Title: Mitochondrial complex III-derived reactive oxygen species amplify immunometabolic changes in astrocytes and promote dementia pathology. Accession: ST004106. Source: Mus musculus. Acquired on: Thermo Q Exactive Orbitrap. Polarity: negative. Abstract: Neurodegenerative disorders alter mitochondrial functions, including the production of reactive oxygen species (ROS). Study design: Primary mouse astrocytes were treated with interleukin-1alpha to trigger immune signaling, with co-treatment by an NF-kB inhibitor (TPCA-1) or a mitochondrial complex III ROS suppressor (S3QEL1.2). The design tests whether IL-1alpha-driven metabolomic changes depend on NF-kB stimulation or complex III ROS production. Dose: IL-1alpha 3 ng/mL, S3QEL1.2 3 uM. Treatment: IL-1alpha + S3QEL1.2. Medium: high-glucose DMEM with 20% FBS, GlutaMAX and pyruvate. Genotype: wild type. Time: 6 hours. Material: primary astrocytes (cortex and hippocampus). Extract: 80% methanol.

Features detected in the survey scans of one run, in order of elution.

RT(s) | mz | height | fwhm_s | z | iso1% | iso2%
594 | 205.052 | 8.9e4 | 11 | - | - | -
594 | 901.367 | 8.0e4 | 6 | - | - | -
594 | 311.099 | 7.9e4 | 11 | - | - | -
594 | 127.004 | 7.7e4 | 20 | - | - | -
594 | 227.103 | 7.6e4 | 9 | - | - | -
594 | 912.322 | 6.5e4 | 5 | - | - | -
594 | 399.132 | 6.4e4 | 11 | - | - | -
594 | 726.268 | 5.8e4 | 6 | - | - | -
594 | 209.067 | 5.7e4 | 7 | - | - | -
594 | 260.980 | 5.6e4 | 26 | - | - | -
594 | 215.092 | 5.5e4 | 7 | - | - | -
594 | 166.062 | 5.4e4 | 12 | - | - | -
594 | 91.778 | 5.2e4 | 6 | - | - | -
594 | 283.068 | 5.2e4 | 8 | - | - | -
594 | 239.140 | 5.1e4 | 31 | - | - | -
594 | 371.119 | 4.5e4 | 12 | - | - | -
594 | 257.043 | 4.4e4 | 13 | - | - | -
594 | 325.161 | 4.3e4 | 14 | - | - | -
594 | 114.936 | 4.3e4 | 5 | - | - | -
594 | 163.040 | 3.8e4 | 17 | - | - | -
594 | 237.061 | 3.6e4 | 8 | - | - | -
595 | 78.959 | 1.0e5 | 5 | - | - | -
595 | 342.119 | 8.8e4 | 6 | - | - | -
595 | 272.074 | 5.0e4 | 6 | - | - | -
595 | 140.072 | 4.8e4 | 27 | - | - | -
595 | 397.115 | 4.4e4 | 7 | - | - | -
595 | 188.056 | 4.1e4 | 11 | - | - | -
595 | 101.021 | 3.9e4 | 12 | - | - | -
595 | 190.072 | 3.9e4 | 8 | - | - | -
596 | 188.021 | 3.9e4 | 14 | - | - | -
596 | 178.994 | 2.7e4 | 7 | - | - | -
596 | 155.021 | 2.6e4 | 42 | - | - | -
599 | 157.014 | 8.1e4 | 11 | - | - | -
599 | 112.052 | 7.3e4 | 18 | - | - | -
599 | 457.156 | 7.0e4 | 8 | - | - | -
599 | 101.027 | 6.6e4 | 11 | - | - | -
599 | 166.051 | 6.1e4 | 15 | - | - | -
601 | 156.005 | 4.1e4 | 22 | - | - | -
602 | 118.046 | 3.5e5 | 15 | - | - | -
602 | 118.045 | 1.7e5 | 15 | - | - | -
603 | 271.102 | 2.7e5 | 11 | - | - | -
603 | 179.049 | 2.6e5 | 12 | - | - | -
603 | 127.051 | 1.6e5 | 22 | - | - | -
603 | 241.081 | 1.5e5 | 18 | - | - | -
603 | 176.009 | 1.1e5 | 13 | - | - | -
603 | 345.143 | 7.9e4 | 12 | - | - | -
603 | 163.050 | 7.9e4 | 11 | - | - | -
603 | 239.040 | 6.0e4 | 11 | - | - | -
603 | 100.040 | 5.3e4 | 12 | - | - | -
603 | 268.067 | 5.0e4 | 5 | - | - | -
604 | 322.082 | 3.7e5 | 11 | - | - | -
604 | 162.077 | 3.4e5 | 9 | - | - | -
604 | 411.164 | 3.2e5 | 6 | - | - | -
604 | 73.029 | 3.0e5 | 31 | - | - | -
604 | 319.099 | 2.9e5 | 12 | - | - | -
604 | 152.996 | 2.8e5 | 64 | - | - | -
604 | 102.028 | 2.8e5 | 19 | - | - | -
604 | 307.113 | 2.7e5 | 9 | - | - | -
604 | 305.103 | 2.2e5 | 11 | - | - | -
604 | 466.167 | 2.0e5 | 14 | - | - | -
604 | 136.051 | 1.9e5 | 11 | - | - | -
604 | 97.029 | 1.5e5 | 31 | - | - | -
604 | 519.191 | 1.4e5 | 8 | - | - | -
604 | 99.045 | 1.4e5 | 32 | - | - | -
604 | 202.083 | 1.4e5 | 6 | - | - | -
604 | 74.530 | 1.4e5 | 11 | - | - | -
604 | 124.004 | 1.4e5 | 61 | - | - | -
604 | 635.253 | 1.3e5 | 6 | - | - | -
604 | 430.156 | 1.3e5 | 11 | - | - | -
604 | 158.046 | 1.3e5 | 5 | - | - | -
604 | 401.102 | 1.3e5 | 12 | - | - | -
604 | 252.039 | 1.2e5 | 14 | - | - | -
604 | 250.021 | 1.1e5 | 5 | - | - | -
604 | 414.148 | 1.0e5 | 4 | - | - | -
604 | 115.029 | 1.0e5 | 6 | - | - | -
604 | 237.068 | 8.7e4 | 8 | - | - | -
604 | 138.031 | 7.5e4 | 6 | - | - | -
604 | 341.093 | 7.2e4 | 8 | - | - | -
604 | 171.103 | 7.1e4 | 19 | - | - | -
604 | 143.028 | 3.5e4 | 9 | - | - | -
604 | 178.072 | 2.9e4 | 8 | - | - | -
606 | 555.203 | 2.5e5 | 8 | - | - | -
606 | 269.107 | 2.5e5 | 12 | - | - | -
606 | 132.038 | 1.7e5 | 17 | - | - | -
606 | 207.051 | 1.7e5 | 20 | - | - | -
606 | 216.027 | 1.4e5 | 12 | - | - | -
606 | 179.067 | 1.2e5 | 6 | - | - | -
606 | 150.049 | 1.1e5 | 15 | - | - | -
606 | 121.039 | 1.0e5 | 13 | - | - | -
606 | 257.176 | 9.9e4 | 12 | - | - | -
606 | 81.034 | 8.8e4 | 17 | - | - | -
606 | 486.163 | 8.8e4 | 11 | - | - | -
606 | 93.045 | 4.4e4 | 7 | - | - | -
606 | 566.200 | 3.6e4 | 7 | - | - | -
606 | 91.778 | 2.6e4 | 7 | - | - | -
606 | 858.926 | 2.4e4 | 8 | - | - | -
607 | 157.123 | 1.5e5 | 24 | - | - | -
607 | 238.010 | 3.7e4 | 12 | - | - | -
608 | 130.062 | 3.7e5 | 5 | - | - | -
608 | 225.061 | 3.5e5 | 30 | - | - | -
608 | 123.009 | 1.9e5 | 40 | - | - | -
608 | 139.004 | 1.7e5 | 43 | - | - | -
608 | 118.058 | 1.4e5 | 13 | - | - | -
608 | 244.056 | 1.4e5 | 8 | - | - | -
608 | 258.047 | 1.3e5 | 11 | - | - | -
608 | 140.035 | 1.3e5 | 9 | - | - | -
608 | 217.019 | 1.1e5 | 14 | - | - | -
608 | 107.035 | 8.1e4 | 14 | - | - | -
608 | 191.067 | 7.9e4 | 7 | - | - | -
608 | 437.113 | 7.6e4 | 14 | - | - | -
608 | 103.029 | 7.3e4 | 11 | - | - | -
608 | 193.071 | 3.1e4 | 14 | - | - | -
609 | 260.062 | 3.5e5 | 14 | - | - | -
609 | 170.043 | 2.3e5 | 11 | - | - | -
609 | 355.111 | 1.9e5 | 12 | - | - | -
609 | 212.021 | 1.9e5 | 9 | - | - | -
609 | 274.021 | 1.8e5 | 13 | - | - | -
609 | 230.052 | 1.6e5 | 15 | - | - | -
609 | 228.064 | 1.6e5 | 9 | - | - | -
609 | 176.044 | 1.6e5 | 13 | - | - | -
609 | 558.214 | 1.5e5 | 9 | - | - | -
609 | 282.057 | 1.5e5 | 13 | - | - | -
609 | 154.072 | 1.4e5 | 11 | - | - | -
609 | 365.051 | 1.3e5 | 13 | - | - | -
609 | 260.980 | 1.2e5 | 9 | - | - | -
609 | 189.077 | 1.1e5 | 15 | - | - | -
609 | 136.991 | 1.0e5 | 12 | - | - | -
609 | 205.052 | 9.6e4 | 18 | - | - | -
609 | 171.027 | 8.5e4 | 8 | - | - | -
609 | 171.020 | 8.4e4 | 21 | - | - | -
609 | 124.051 | 8.4e4 | 7 | - | - | -
609 | 128.071 | 7.2e4 | 19 | - | - | -
609 | 88.036 | 5.1e4 | 8 | - | - | -
609 | 242.103 | 3.2e4 | 9 | - | - | -
609 | 88.018 | 3.1e4 | 9 | - | - | -
609 | 391.122 | 2.8e4 | 5 | - | - | -
610 | 95.976 | 3.0e5 | 18 | - | - | -
610 | 170.997 | 2.3e5 | 13 | - | - | -
610 | 147.030 | 1.9e5 | 40 | - | - | -
610 | 324.093 | 1.5e5 | 12 | - | - | -
610 | 91.029 | 1.4e5 | 19 | - | - | -
610 | 318.068 | 1.3e5 | 9 | - | - | -
610 | 342.065 | 1.1e5 | 9 | - | - | -
610 | 417.187 | 9.9e4 | 13 | - | - | -
610 | 311.098 | 9.7e4 | 18 | - | - | -
610 | 320.092 | 8.6e4 | 13 | - | - | -
610 | 153.017 | 8.4e4 | 13 | - | - | -
610 | 476.127 | 8.2e4 | 9 | - | - | -
610 | 275.065 | 3.8e4 | 13 | - | - | -
610 | 380.105 | 3.1e4 | 13 | - | - | -
610 | 467.171 | 3.1e4 | 9 | - | - | -
610 | 328.027 | 2.9e4 | 17 | - | - | -
612 | 83.014 | 2.2e5 | 18 | - | - | -
612 | 321.080 | 1.7e5 | 11 | - | - | -
612 | 270.101 | 1.6e5 | 15 | - | - | -
612 | 187.109 | 1.5e5 | 9 | - | - | -
612 | 344.072 | 1.5e5 | 8 | - | - | -
612 | 374.112 | 1.4e5 | 12 | - | - | -
612 | 498.109 | 1.2e5 | 11 | - | - | -
612 | 117.929 | 1.0e5 | 13 | - | - | -
612 | 555.154 | 9.8e4 | 14 | - | - | -
612 | 232.065 | 6.1e4 | 5 | - | - | -
612 | 554.157 | 5.9e4 | 10 | - | - | -
613 | 249.052 | 1.7e5 | 8 | - | - | -
613 | 211.001 | 1.4e5 | 12 | - | - | -
613 | 203.056 | 1.3e5 | 43 | - | - | -
613 | 159.030 | 1.3e5 | 38 | - | - | -
613 | 261.059 | 1.0e5 | 12 | - | - | -
613 | 115.015 | 1.0e5 | 19 | - | - | -
613 | 184.061 | 9.5e4 | 17 | - | - | -
613 | 126.028 | 9.3e4 | 11 | - | - | -
613 | 365.115 | 8.1e4 | 5 | - | - | -
613 | 108.016 | 7.9e4 | 7 | - | - | -
613 | 391.064 | 7.5e4 | 8 | - | - | -
613 | 88.012 | 6.2e4 | 16 | - | - | -
613 | 201.038 | 6.1e4 | 9 | - | - | -
613 | 178.993 | 6.0e4 | 19 | - | - | -
613 | 109.011 | 5.8e4 | 6 | - | - | -
613 | 140.994 | 5.6e4 | 15 | - | - | -
613 | 101.061 | 5.4e4 | 19 | - | - | -
613 | 179.120 | 3.7e4 | 6 | - | - | -
614 | 283.029 | 3.6e5 | 17 | - | - | -
614 | 144.030 | 3.4e5 | 17 | - | - | -
614 | 278.981 | 2.5e5 | 14 | - | - | -
614 | 420.118 | 1.9e5 | 8 | - | - | -
614 | 347.084 | 1.9e5 | 8 | - | - | -
614 | 166.013 | 1.7e5 | 11 | - | - | -
614 | 509.153 | 1.5e5 | 8 | - | - | -
614 | 309.061 | 1.4e5 | 8 | - | - | -
614 | 276.039 | 1.3e5 | 12 | - | - | -
614 | 221.024 | 1.2e5 | 17 | - | - | -
614 | 258.982 | 1.1e5 | 14 | - | - | -
614 | 282.033 | 8.1e4 | 13 | - | - | -
614 | 171.066 | 7.6e4 | 21 | - | - | -
614 | 367.066 | 7.1e4 | 7 | - | - | -
614 | 267.072 | 5.8e4 | 17 | - | - | -
614 | 203.030 | 4.9e4 | 6 | - | - | -
614 | 134.025 | 4.8e4 | 11 | - | - | -
614 | 223.071 | 4.5e4 | 12 | - | - | -
615 | 227.971 | 3.0e5 | 10 | - | - | -
